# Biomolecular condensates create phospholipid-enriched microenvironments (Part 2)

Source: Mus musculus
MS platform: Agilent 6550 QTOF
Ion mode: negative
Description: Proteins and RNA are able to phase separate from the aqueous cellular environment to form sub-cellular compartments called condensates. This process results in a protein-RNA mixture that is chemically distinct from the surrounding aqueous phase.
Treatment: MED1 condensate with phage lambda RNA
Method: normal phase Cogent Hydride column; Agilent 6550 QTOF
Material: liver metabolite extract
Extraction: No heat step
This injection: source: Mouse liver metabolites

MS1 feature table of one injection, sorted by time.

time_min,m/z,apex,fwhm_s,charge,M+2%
1.01,587.016,1.8e4,46,-,-
1.01,419.008,1.8e4,43,-,-
1.01,455.010,1.8e4,46,-,-
1.01,605.015,1.7e4,46,-,-
1.01,585.010,1.7e4,5,-,-
1.01,655.018,1.7e4,45,-,-
1.01,625.020,1.7e4,45,-,-
1.01,579.014,1.7e4,45,-,-
1.01,619.019,1.7e4,46,-,-
1.01,429.008,1.7e4,43,-,-
1.01,545.016,1.7e4,45,-,-
1.01,519.014,1.7e4,45,-,-
1.01,569.016,1.7e4,45,-,-
1.01,637.019,1.7e4,45,-,-
1.01,511.013,1.7e4,45,-,-
1.01,617.015,1.7e4,46,-,-
1.01,379.004,1.7e4,42,-,-
1.01,651.021,1.7e4,45,-,-
1.01,477.004,1.7e4,6,-,-
1.01,497.013,1.6e4,44,-,-
1.01,649.017,1.6e4,46,-,-
1.01,437.000,1.6e4,9,-,-
1.01,657.024,1.6e4,45,-,-
1.01,633.021,1.6e4,45,-,-
1.01,325.000,1.6e4,6,-,-
1.01,493.014,1.6e4,45,-,-
1.01,463.013,1.6e4,44,-,-
1.01,561.016,1.6e4,46,-,-
1.01,577.018,1.6e4,45,-,-
1.01,495.014,1.6e4,45,-,-
1.01,547.014,1.6e4,46,-,-
1.01,339.011,1.6e4,43,-,-
1.01,553.013,1.6e4,22,-,-
1.01,603.017,1.6e4,45,-,-
1.01,643.020,1.6e4,45,-,-
1.01,274.999,1.6e4,5,-,-
1.01,731.022,1.5e4,46,-,-
1.01,501.013,1.5e4,46,-,-
1.01,465.011,1.5e4,42,-,-
1.01,629.018,1.5e4,45,-,-
1.01,711.022,1.5e4,47,-,-
1.01,527.013,1.5e4,43,-,-
1.01,621.020,1.5e4,46,-,-
1.01,583.017,1.5e4,45,-,-
1.01,559.011,1.5e4,45,-,-
1.01,641.019,1.5e4,19,-,-
1.01,721.026,1.5e4,46,-,-
1.01,589.019,1.5e4,44,-,-
1.01,351.006,1.5e4,8,-,-
1.01,693.022,1.5e4,46,-,-
1.01,739.026,1.4e4,44,-,-
1.01,483.013,1.4e4,45,-,-
1.01,597.016,1.4e4,45,-,-
1.01,461.013,1.4e4,87,-,-
1.01,471.006,1.4e4,9,-,-
1.01,653.022,1.4e4,45,-,-
1.01,557.018,1.4e4,47,-,-
1.01,723.024,1.4e4,46,-,-
1.01,709.027,1.4e4,45,-,-
1.01,571.017,1.4e4,84,-,-
1.01,451.011,1.4e4,45,-,-
1.01,580.020,1.4e4,11,-,-
1.01,743.025,1.4e4,46,-,-
1.01,809.030,1.4e4,43,-,-
1.01,489.015,1.4e4,16,-,-
1.01,781.027,1.4e4,46,-,-
1.01,759.027,1.4e4,46,-,-
1.01,679.022,1.4e4,45,-,-
1.01,765.028,1.4e4,44,-,-
1.01,757.027,1.4e4,44,-,-
1.01,213.043,1.3e4,7,-,-
1.01,507.015,1.3e4,45,-,-
1.01,729.025,1.3e4,45,-,-
1.01,521.013,1.3e4,46,-,-
1.01,735.025,1.3e4,45,-,-
1.01,173.006,1.3e4,7,-,-
1.01,421.003,1.3e4,5,-,-
1.01,466.016,1.3e4,44,-,-
1.01,620.026,1.3e4,8,-,-
1.01,671.024,1.3e4,45,-,-
1.01,775.028,1.3e4,19,-,-
1.01,516.019,1.3e4,8,-,-
1.01,797.030,1.3e4,30,-,-
1.01,457.011,1.3e4,43,-,-
1.01,771.029,1.3e4,47,-,-
1.01,612.024,1.3e4,18,-,-
1.01,394.997,1.3e4,8,-,-
1.01,498.019,1.3e4,29,-,-
1.01,770.032,1.3e4,6,-,-
1.01,764.031,1.3e4,5,-,-
1.01,821.032,1.3e4,29,-,-
1.01,456.015,1.2e4,11,-,-
1.01,424.011,1.2e4,16,-,-
1.01,484.014,1.2e4,33,-,-
1.01,644.025,1.2e4,7,-,-
1.01,779.027,1.2e4,31,-,-
1.01,636.028,1.2e4,7,-,-
1.01,574.021,1.2e4,4,-,-
1.01,488.018,1.2e4,11,-,-
1.01,710.027,1.2e4,6,-,-
1.01,598.022,1.2e4,29,-,-
1.01,684.026,1.2e4,4,-,-
1.01,740.031,1.2e4,5,-,-
1.01,744.030,1.2e4,8,-,-
1.01,692.025,1.2e4,18,-,-
1.01,738.030,1.2e4,8,-,-
1.01,606.021,1.2e4,7,-,-
1.01,700.027,1.2e4,18,-,-
1.01,624.021,1.2e4,5,-,-
1.01,714.029,1.2e4,12,-,-
1.01,706.026,1.1e4,7,-,-
1.03,397.070,4.1e4,8,-,-
1.03,335.002,2.8e4,14,-,-
1.03,165.020,2.5e4,18,-,-
1.03,176.999,2.4e4,13,-,-
1.03,317.009,2.4e4,5,-,-
1.03,92.996,2.0e4,42,-,-
1.03,399.009,1.9e4,47,-,-
1.03,200.004,1.9e4,15,-,-
1.03,292.991,1.8e4,6,-,-
1.03,656.035,1.7e4,14,-,-
1.03,685.020,1.6e4,46,-,-
1.03,483.151,1.6e4,4,-,-
1.03,515.014,1.6e4,46,-,-
1.03,313.002,1.5e4,9,-,-
1.03,662.033,1.5e4,24,-,-
1.03,225.003,1.4e4,16,-,-
1.03,443.011,1.4e4,84,-,-
1.03,439.008,1.3e4,7,-,-
1.03,777.372,1.3e4,11,-,-
1.03,703.025,1.3e4,45,-,-
1.03,310.002,1.3e4,12,-,-
1.03,236.999,1.2e4,4,-,-
1.03,556.019,1.2e4,16,-,-
1.03,787.027,1.2e4,46,-,-
1.03,588.023,1.2e4,16,-,-
1.03,670.029,1.2e4,17,-,-
1.03,638.025,1.2e4,17,-,-
1.03,736.030,1.2e4,5,-,-
1.03,686.025,1.2e4,13,-,-
1.03,827.032,1.2e4,8,-,-
1.03,538.019,1.2e4,5,-,-
1.03,676.029,1.2e4,16,-,-
1.03,732.032,1.2e4,7,-,-
1.03,562.022,1.2e4,13,-,-
1.03,592.020,1.2e4,7,-,-
1.03,650.028,1.2e4,6,-,-
1.03,652.028,1.2e4,9,-,-
1.03,724.027,1.2e4,12,-,-
1.03,782.032,1.1e4,10,-,-
1.03,720.029,1.1e4,10,-,-
1.03,622.026,1.1e4,6,-,-
1.03,375.007,1.1e4,10,-,-
1.04,218.988,4.4e4,44,-,-
1.04,661.041,3.6e4,20,-,-
1.04,270.983,3.4e4,16,-,-
1.04,259.001,3.2e4,5,-,-
1.04,235.954,3.1e4,23,-,-
1.04,241.073,2.7e4,7,-,-
1.04,216.854,2.7e4,4,-,-
1.04,157.956,2.6e4,6,-,-
1.04,245.987,2.5e4,16,-,-
1.04,285.002,2.2e4,23,-,-
1.04,142.994,1.9e4,9,-,-
1.04,443.920,1.8e4,5,-,-
1.04,255.089,1.7e4,6,-,-
1.04,297.003,1.6e4,34,-,-
1.04,154.064,1.6e4,7,-,-
1.04,658.040,1.6e4,15,-,-
1.04,433.010,1.5e4,46,-,-
1.04,543.017,1.4e4,46,-,-
1.04,600.023,1.2e4,8,-,-
1.04,630.023,1.2e4,24,-,-
1.04,374.011,1.2e4,18,-,-
1.06,361.995,4.4e4,5,-,-
1.06,117.929,3.6e4,9,-,-
1.06,80.917,3.6e4,11,-,-
1.06,140.986,3.1e4,15,-,-
1.06,78.919,2.9e4,11,-,-
1.06,607.131,2.2e4,12,-,-
1.06,374.050,2.1e4,14,-,-
1.06,463.101,1.9e4,15,-,-
1.06,195.906,1.8e4,4,-,-
1.06,334.063,1.8e4,14,-,-
1.06,363.007,1.7e4,44,-,-
1.06,159.940,1.7e4,5,-,-
1.06,183.034,1.5e4,8,-,-
1.06,400.016,1.5e4,8,-,-
1.06,390.019,1.3e4,6,-,-
1.06,567.298,1.3e4,9,-,-
1.06,445.007,1.2e4,14,-,-
1.08,405.020,3.9e4,12,-,-
1.08,100.934,2.7e4,24,-,-
1.08,324.008,2.3e4,7,-,-
1.08,309.103,2.2e4,14,-,-
1.08,300.995,2.1e4,9,-,-
1.08,653.300,2.0e4,4,-,-
1.08,231.995,2.0e4,12,-,-
1.08,389.008,1.9e4,35,-,-
1.08,499.102,1.8e4,18,-,-
1.08,406.022,1.8e4,7,-,-
1.08,669.028,1.6e4,19,-,-
1.08,529.211,1.6e4,4,-,-
1.08,360.002,1.5e4,14,-,-
1.08,513.165,1.4e4,6,-,-
1.08,560.228,1.4e4,6,-,-
1.08,453.010,1.2e4,11,-,-
1.08,694.027,1.2e4,19,-,-
1.08,682.028,1.2e4,19,-,-
1.09,189.003,4.2e4,12,-,-
1.09,501.179,3.9e4,6,-,-
1.09,515.195,2.7e4,5,-,-
1.09,363.181,2.5e4,9,-,-
1.09,696.024,2.3e4,16,1,-
1.09,132.923,2.1e4,38,-,-
1.09,202.998,2.0e4,24,-,-
1.09,185.013,1.9e4,12,-,-
1.09,1036.006,1.8e4,22,-,-
1.09,232.983,1.6e4,15,-,-
1.09,487.163,1.6e4,4,-,-
1.09,699.021,1.5e4,46,-,-
1.11,329.034,2.6e4,14,-,-
1.11,828.317,2.2e4,5,-,-
1.11,433.069,1.8e4,18,-,-
1.11,857.269,1.6e4,5,-,-
1.11,645.084,1.2e4,9,-,-
1.13,865.501,3.7e4,7,1,-
1.13,94.995,3.6e4,12,-,-
1.13,674.033,1.5e4,17,-,-
1.13,161.010,1.5e4,10,-,-
1.13,649.070,1.4e4,10,-,-
1.14,117.019,4.2e4,14,-,-
1.14,155.866,3.9e4,19,-,-
1.14,89.025,2.9e4,20,-,-
1.14,313.065,1.9e4,13,-,-
1.14,419.078,1.9e4,13,-,-
1.14,698.019,1.7e4,19,-,-
1.14,302.010,1.4e4,11,-,-
1.14,325.005,1.2e4,8,-,-
1.14,859.033,1.2e4,14,-,-
1.14,506.020,1.1e4,8,-,-
1.16,200.992,2.6e4,15,-,-
1.16,234.005,2.0e4,29,-,-
1.16,217.021,1.5e4,10,-,-
1.16,229.000,1.5e4,24,-,-
1.16,801.028,1.3e4,46,-,-
1.16,807.030,1.3e4,29,-,-
1.16,803.032,1.2e4,13,-,-
1.16,843.033,1.1e4,5,-,-
1.18,122.976,1.8e4,12,-,-
1.18,285.999,1.3e4,22,-,-
1.18,416.013,1.2e4,6,-,-
1.18,254.008,1.1e4,26,-,-
1.18,855.033,1.1e4,12,-,-
1.19,422.229,2.1e4,5,-,-
1.19,348.017,2.0e4,10,-,-
1.19,270.003,1.4e4,43,-,-
1.19,293.000,1.4e4,6,-,-
1.19,634.044,1.3e4,11,-,-
1.19,799.028,1.2e4,20,-,-
1.19,223.025,1.1e4,10,-,-
1.21,435.083,3.7e4,14,-,-
1.21,183.003,2.2e4,7,-,-
1.21,126.905,1.9e4,22,-,-
1.21,272.002,1.6e4,35,-,-
1.21,263.002,1.3e4,5,-,-
1.21,394.003,1.2e4,14,-,-
1.21,837.030,1.2e4,16,-,-
1.21,847.031,1.1e4,10,-,-
1.21,863.031,1.1e4,13,-,-
1.21,861.033,1.1e4,7,-,-
1.23,218.079,3.2e4,20,-,-
1.23,431.088,2.8e4,14,-,-
1.23,234.996,2.2e4,46,-,-
1.23,135.971,2.1e4,37,-,-
1.23,375.981,2.1e4,4,-,-
1.23,347.004,2.0e4,16,-,-
1.23,416.088,1.9e4,11,-,-
1.23,373.083,1.6e4,14,-,-
1.23,340.043,1.6e4,10,-,-
1.23,351.048,1.6e4,7,-,-
1.23,174.042,1.6e4,7,-,-
1.23,391.093,1.6e4,8,-,-
1.23,635.031,1.3e4,13,-,-
1.23,777.027,1.3e4,46,-,-
1.23,857.032,1.2e4,10,-,-
1.23,576.023,1.2e4,6,-,-
1.23,235.998,1.1e4,16,-,-
1.23,756.031,1.1e4,12,-,-
1.23,835.031,1.1e4,17,-,-
1.23,841.033,1.1e4,13,-,-
1.23,895.031,1.0e4,10,-,-
1.23,618.024,1.0e4,14,-,-
1.24,317.038,3.4e4,10,-,-
1.24,328.169,2.7e4,21,-,-
1.24,173.057,2.6e4,12,-,-
1.24,351.012,1.8e4,36,-,-
1.24,222.950,1.6e4,13,-,-
1.24,751.026,1.5e4,45,-,-
1.24,302.016,1.3e4,8,-,-
1.24,216.985,1.3e4,11,-,-
1.24,795.028,1.3e4,44,-,-
1.24,839.033,1.2e4,13,-,-
1.24,865.032,1.2e4,12,-,-
1.24,831.027,1.1e4,26,-,-
1.24,875.032,1.1e4,6,-,-
1.26,557.505,2.0e4,29,-,-
1.26,571.521,2.0e4,13,-,-
1.26,585.536,1.8e4,30,-,-
1.26,599.552,1.7e4,29,-,-
1.26,655.615,1.6e4,9,-,-
1.26,627.582,1.6e4,26,-,-
1.26,683.023,1.5e4,45,-,-
1.26,330.163,1.5e4,31,-,-
1.26,641.598,1.5e4,12,-,-
1.26,437.007,1.4e4,38,-,-
1.26,717.022,1.4e4,45,-,-
1.26,138.891,1.3e4,13,-,-
1.26,669.630,1.3e4,8,-,-
1.26,215.067,1.3e4,12,-,-
1.26,811.029,1.2e4,33,-,-
1.26,785.029,1.2e4,38,-,-
1.26,656.024,1.1e4,7,-,-
1.28,935.310,4.1e4,6,1,52
1.28,742.331,3.6e4,4,-,-
1.28,608.246,3.5e4,4,-,-
1.28,664.308,3.4e4,5,-,-
1.28,763.026,1.4e4,46,-,-
1.28,789.030,1.3e4,44,-,-
1.28,196.988,1.3e4,31,-,-
1.28,913.036,1.1e4,6,-,-
1.28,845.030,1.1e4,18,-,-
1.29,658.238,4.2e4,5,-,-
1.29,730.294,1.7e4,4,-,-
1.29,371.007,1.2e4,18,-,-
1.29,528.019,1.1e4,9,-,-
1.31,931.038,1.8e4,9,-,-
1.31,403.006,1.6e4,9,-,-
1.31,702.264,1.6e4,4,-,-
1.31,264.997,1.5e4,33,-,-
1.31,335.004,1.2e4,7,-,-
1.31,632.024,1.0e4,7,-,-
1.33,776.967,3.3e4,6,-,-
1.33,621.305,3.2e4,5,-,-
1.33,495.303,2.0e4,4,-,-
1.33,268.993,2.0e4,30,-,-
1.33,207.006,1.9e4,19,-,-
1.33,698.287,1.7e4,4,-,-
1.33,407.008,1.7e4,25,-,-
1.33,667.018,1.4e4,27,-,-
1.33,761.026,1.3e4,46,-,-
1.34,564.344,4.5e4,7,1,-
1.34,567.011,1.7e4,40,-,-
1.34,503.003,1.5e4,25,-,-
1.34,196.986,1.5e4,25,-,-
1.34,585.012,1.4e4,39,-,-
1.34,533.013,1.4e4,26,-,-
1.34,635.019,1.3e4,27,-,-
1.34,817.031,1.1e4,21,-,-
1.36,595.450,4.2e4,5,-,-
1.36,485.002,1.9e4,24,-,-
1.36,543.489,1.8e4,10,-,-
1.36,541.008,1.6e4,39,-,-
1.36,669.022,1.4e4,62,-,-
1.36,725.024,1.2e4,22,-,-
1.36,827.029,1.2e4,16,-,-
1.38,242.991,2.4e4,18,-,-
1.38,501.443,2.3e4,6,-,-
1.38,487.427,2.3e4,4,-,-
1.38,517.006,1.9e4,21,-,-
1.38,326.027,1.9e4,22,-,-
1.38,529.474,1.9e4,11,-,-
1.38,515.458,1.8e4,10,-,-
1.38,601.487,1.8e4,4,-,-
1.38,275.023,1.7e4,23,-,-
1.38,509.003,1.7e4,17,-,-
1.38,535.005,1.5e4,18,-,-
1.38,337.007,1.3e4,28,-,-
1.38,262.999,1.3e4,16,-,-
1.38,773.028,1.2e4,33,-,-
1.38,616.022,1.1e4,10,-,-
1.38,412.010,1.0e4,11,-,-
1.39,419.231,4.5e4,5,-,-
1.39,452.999,1.7e4,13,-,-
1.39,307.004,1.6e4,24,-,-
1.39,394.993,1.5e4,13,-,-
1.39,439.008,1.4e4,22,-,-
1.39,553.010,1.3e4,22,-,-
1.39,534.017,1.1e4,10,-,-
1.39,580.019,1.1e4,11,-,-
1.39,582.019,1.1e4,6,-,-
1.39,660.027,1.0e4,6,-,-
1.41,426.216,2.9e4,10,-,-
1.41,367.285,2.6e4,4,-,-
1.43,352.009,1.7e4,44,-,-
1.43,371.001,1.4e4,5,-,-
1.43,527.318,1.4e4,18,-,-
1.44,138.020,4.1e4,5,-,-
1.44,383.316,3.5e4,4,-,-
1.44,389.246,2.3e4,5,-,-
